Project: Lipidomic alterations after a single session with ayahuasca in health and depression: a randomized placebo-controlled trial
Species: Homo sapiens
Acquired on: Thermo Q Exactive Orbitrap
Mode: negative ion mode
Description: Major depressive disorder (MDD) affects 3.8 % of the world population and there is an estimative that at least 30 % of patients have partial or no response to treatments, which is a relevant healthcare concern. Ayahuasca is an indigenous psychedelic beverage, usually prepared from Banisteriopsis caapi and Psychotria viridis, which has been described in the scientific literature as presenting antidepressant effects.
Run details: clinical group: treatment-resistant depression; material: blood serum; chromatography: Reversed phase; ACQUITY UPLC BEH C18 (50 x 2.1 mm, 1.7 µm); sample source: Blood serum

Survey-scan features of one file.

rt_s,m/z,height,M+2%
356,140.9736,1.0e5,-
356,142.9098,8.3e4,-
357,146.9598,1.3e5,-
357,361.0121,8.5e4,-
357,345.1555,7.7e4,-
357,237.9505,7.6e4,-
357,364.9281,7.6e4,-
357,435.8608,7.1e4,-
358,145.0870,8.3e4,-
359,415.3067,2.9e5,-
359,217.0174,1.5e5,-
359,408.8698,8.9e4,-
359,149.0607,8.2e4,-
359,361.1869,8.2e4,-
359,206.9805,7.3e4,-
359,213.1136,7.2e4,-
359,465.3516,6.8e4,-
360,256.9194,9.7e4,-
360,127.9965,9.1e4,-
360,303.1449,8.9e4,-
360,300.2627,7.1e4,-
361,241.1446,1.0e5,-
361,418.9131,1.0e5,-
361,423.3844,9.1e4,-
361,221.9994,9.0e4,-
361,333.1555,7.1e4,-
361,291.0077,7.0e4,-
361,141.0111,2.3e5,-
361,465.3350,1.0e5,-
361,141.0244,9.4e4,-
361,140.9863,8.8e4,-
361,372.8657,8.2e4,-
362,624.2362,1.2e5,-
362,371.1706,6.8e4,-
364,309.2801,2.1e5,-
364,225.1132,8.1e4,-
364,412.8736,7.1e4,-
364,147.9702,7.1e4,-
365,441.0180,1.5e5,-
365,216.9200,1.2e5,-
365,490.8728,8.8e4,-
365,229.0447,8.4e4,-
365,217.0910,8.4e4,-
365,387.2026,8.2e4,-
366,346.8786,2.7e5,-
366,141.0121,2.2e5,-
366,336.8939,9.2e4,-
366,227.0924,8.8e4,-
366,249.1497,7.0e4,-
367,116.0799,7.0e4,-
367,480.3093,1.3e5,-
367,141.0627,1.1e5,-
367,111.0201,7.4e4,-
367,391.3157,7.3e4,-
368,278.0007,2.7e5,-
369,394.9812,1.3e5,-
369,125.0432,9.1e4,-
369,141.0252,9.0e4,-
369,245.1031,7.3e4,-
369,185.0279,6.8e4,-
370,184.0979,7.3e4,-
370,183.0047,7.1e4,-
370,283.1918,7.0e4,-
370,319.0339,7.1e4,-
371,604.3622,1.6e5,-
371,173.0455,7.0e4,-
372,465.3350,1.2e5,-
372,253.1444,7.9e4,-
372,442.9797,1.2e5,-
372,336.9520,9.0e4,-
372,343.1761,7.9e4,-
373,129.0194,9.4e4,-
373,172.1061,8.4e4,-
373,391.3158,8.0e4,-
374,141.0227,2.4e5,-
374,209.9341,1.7e5,-
374,845.6104,8.3e4,-
375,146.9602,1.2e5,-
375,140.9129,1.2e5,-
375,300.0809,8.9e4,-
375,223.7986,7.5e4,-
375,387.2028,7.5e4,-
375,231.0875,7.1e4,-
376,541.3234,8.4e4,-
376,356.9771,8.3e4,-
376,218.9633,8.0e4,-
377,407.2821,8.7e4,-
378,197.9631,1.6e5,-
378,476.9848,1.1e5,-
378,165.0193,1.0e5,-
378,412.9504,9.0e4,-
378,465.3353,8.2e4,-
378,182.9887,7.5e4,-
378,431.2288,7.0e4,-
378,216.9921,3.1e5,-
378,122.0248,7.4e4,-
378,257.1032,7.2e4,-
378,201.0159,7.1e4,-
379,217.0132,2.7e5,-
379,373.8975,1.8e5,-
379,188.0354,1.2e5,-
379,225.1134,9.6e4,-
379,406.9363,7.5e4,-
380,233.9786,8.9e4,-
380,206.9805,7.4e4,-
380,255.9605,7.1e4,-
381,249.1498,7.3e4,-
381,216.9208,7.1e4,-
381,131.0350,6.9e4,-
381,217.0871,1.4e5,-
381,123.0565,7.3e4,-
382,216.9849,8.6e4,-
383,428.9153,8.4e4,-
383,157.9941,7.1e4,-
384,118.0411,9.9e4,-
384,328.9590,2.7e5,-
384,188.9719,7.7e4,-
384,234.9286,6.9e4,-
385,253.1445,7.1e4,-
386,316.9249,8.3e4,-
386,301.1656,8.2e4,-
388,141.0609,1.2e5,-
388,183.0047,8.1e4,-
388,142.9098,7.7e4,-
389,141.0112,2.3e5,-
389,176.9810,1.0e5,-
389,451.8753,7.0e4,-
389,209.0672,6.9e4,-
390,146.9600,1.4e5,-
390,169.1234,7.6e4,-
391,173.0454,8.9e4,-
392,375.1661,9.0e4,-
392,430.8356,8.9e4,-
392,433.9553,1.0e5,-
392,403.1970,7.5e4,-
393,153.0921,7.4e4,-
394,116.0799,8.3e4,-
394,111.0200,7.6e4,-
395,127.0764,7.8e4,-
395,319.0336,6.8e4,-
395,580.3618,1.2e5,-
395,817.5791,7.5e4,-
396,371.8683,1.1e5,-
396,391.3156,7.6e4,-
397,141.0111,2.3e5,-
397,167.0714,7.3e4,-
397,233.9786,7.3e4,-
397,361.1871,7.1e4,-
397,283.1916,7.1e4,-
398,148.9701,2.5e5,-
398,188.8976,1.9e5,-
398,469.8853,1.3e5,-
398,614.9844,9.1e4,-
398,407.2653,8.8e4,-
398,469.3115,7.6e4,-
398,461.2396,7.5e4,-
398,189.0074,7.3e4,-
398,141.0220,2.1e5,-
398,270.8987,1.0e5,-
399,393.9049,1.1e5,-
400,141.0250,1.2e5,-
400,155.1078,9.0e4,-
400,569.2225,8.8e4,-
400,418.9131,7.3e4,-
401,216.9883,1.2e5,-
401,311.2955,9.6e4,-
401,457.9985,8.0e4,-
401,331.1764,7.2e4,-
402,203.0297,1.5e5,-
402,140.9735,9.5e4,-
402,344.9990,8.8e4,-
402,619.3001,8.3e4,-
403,142.9098,7.6e4,-
403,512.8385,7.3e4,-
403,217.0139,2.7e5,-
403,216.9889,1.3e5,-
403,227.0925,7.4e4,-
403,431.2282,7.1e4,-
404,303.1449,9.4e4,-
404,280.2364,6.9e4,-
405,217.0894,1.2e5,-
405,442.8666,1.0e5,-
406,289.9087,1.3e5,-
406,251.1483,8.7e4,-
406,117.0558,8.6e4,-
406,229.0448,7.7e4,-
406,375.1663,7.6e4,-
406,171.0664,7.5e4,-
406,412.9505,8.0e4,-
406,183.0330,7.4e4,-
406,229.1444,7.4e4,-
406,407.2821,7.0e4,-
407,365.8886,1.1e5,-
407,352.9488,8.4e4,-
407,364.9279,8.1e4,-
408,371.1705,7.7e4,-
408,157.0356,7.2e4,-
409,217.0862,1.1e5,-
409,163.0765,7.4e4,-
409,334.8968,2.0e5,-
